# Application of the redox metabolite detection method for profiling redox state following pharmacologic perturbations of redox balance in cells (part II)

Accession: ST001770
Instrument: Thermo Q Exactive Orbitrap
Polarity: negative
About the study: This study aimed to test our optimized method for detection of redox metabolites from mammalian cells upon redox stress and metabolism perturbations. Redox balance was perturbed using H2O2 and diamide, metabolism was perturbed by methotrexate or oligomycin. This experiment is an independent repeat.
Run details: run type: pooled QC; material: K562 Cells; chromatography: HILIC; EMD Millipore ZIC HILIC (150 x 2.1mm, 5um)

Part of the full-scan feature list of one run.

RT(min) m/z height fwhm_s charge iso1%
5.69 620.067 1.1e5 15 - -
5.69 264.044 7.3e4 6 - -
5.69 321.001 7.1e4 6 - -
5.69 697.096 7.0e4 6 - -
5.69 284.268 6.9e4 17 - -
5.69 292.192 6.4e4 6 - -
5.69 270.976 5.9e4 6 - -
5.73 237.125 8.2e5 56 - -
5.73 89.047 5.0e5 9 - -
5.73 130.092 4.2e5 17 - -
5.73 221.013 4.1e5 9 - -
5.73 89.015 4.1e5 6 - -
5.73 333.019 1.3e5 9 - -
5.73 522.911 1.3e5 9 - -
5.73 288.918 1.1e5 11 - -
5.73 235.171 1.1e5 15 - -
5.73 428.933 1.0e5 15 - -
5.73 277.145 9.9e4 6 - -
5.73 246.067 9.1e4 6 - -
5.73 288.930 8.7e4 9 - -
5.73 316.040 8.5e4 6 - -
5.73 379.098 7.0e4 6 - -
5.73 288.053 6.8e4 6 - -
5.73 242.176 6.4e4 30 - -
5.73 313.166 6.2e4 6 - -
5.73 450.924 5.9e4 6 - -
5.77 456.940 3.4e5 21 - -
5.77 417.951 2.0e5 62 - -
5.77 424.968 1.7e5 29 - -
5.77 820.576 1.7e5 30 - -
5.77 217.036 1.7e5 11 - -
5.77 312.172 1.3e5 11 - -
5.77 267.073 1.1e5 6 - -
5.77 340.204 8.8e4 9 - -
5.77 277.944 7.6e4 6 - -
5.77 304.104 6.6e4 14 - -
5.77 379.017 6.5e4 11 - -
5.77 223.040 6.3e4 6 - -
5.77 496.889 6.0e4 4 - -
5.77 228.205 5.7e4 6 - -
5.80 137.105 1.0e6 17 - -
5.80 289.037 5.4e5 21 1 12
5.80 115.077 4.9e5 201 - -
5.80 421.227 4.8e5 48 - -
5.80 89.030 4.6e5 34 - -
5.80 146.046 3.8e5 32 - -
5.80 247.063 3.6e5 4 - -
5.80 89.035 3.2e5 11 - -
5.80 89.047 3.1e5 13 - -
5.80 131.085 2.8e5 19 - -
5.80 238.128 1.9e5 8 - -
5.80 480.072 1.1e5 11 - -
5.80 144.111 1.1e5 11 - -
5.80 299.035 8.7e4 6 - -
5.80 288.986 8.0e4 6 - -
5.80 270.976 7.3e4 6 - -
5.82 394.987 2.6e5 21 - -
5.84 130.093 5.4e5 13 - -
5.84 103.040 2.8e5 34 - -
5.84 169.099 2.7e5 43 - -
5.84 294.994 1.9e5 14 - -
5.84 326.188 1.6e5 16 - -
5.84 213.982 1.3e5 47 - -
5.84 170.997 1.3e5 28 - -
5.84 226.084 7.8e4 10 - -
5.84 261.062 7.1e4 10 - -
5.84 288.053 6.8e4 6 - -
5.84 235.134 6.6e4 9 - -
5.84 502.055 6.6e4 6 - -
5.84 299.881 6.1e4 6 - -
5.84 606.960 5.9e4 44 - -
5.87 116.072 4.2e5 13 - -
5.87 99.009 3.9e5 13 - -
5.87 89.030 2.3e5 13 - -
5.87 80.965 1.4e5 22 - -
5.87 144.030 1.4e5 22 - -
5.87 90.971 9.9e4 35 - -
5.87 168.082 8.9e4 13 - -
5.87 180.034 8.9e4 13 - -
5.87 236.125 8.2e4 9 - -
5.87 378.971 6.8e4 7 - -
5.87 153.992 6.5e4 9 - -
5.87 208.986 6.3e4 15 - -
5.87 187.098 6.2e4 32 - -
5.89 263.095 1.5e5 11 - -
5.89 395.000 1.2e5 13 - -
5.91 165.077 5.6e5 13 - -
5.91 87.045 2.0e5 167 - -
5.91 134.047 1.3e5 32 - -
5.91 365.091 1.1e5 10 - -
5.91 418.943 1.1e5 27 - -
5.91 460.901 1.1e5 12 - -
5.91 143.072 8.2e4 30 - -
5.91 534.026 7.4e4 11 - -
5.91 221.155 7.3e4 13 - -
5.91 93.035 6.6e4 22 - -
5.91 238.109 6.2e4 10 - -
5.91 212.003 5.8e4 26 - -
5.91 385.026 5.8e4 6 - -
5.94 525.120 1.4e5 29 1 22
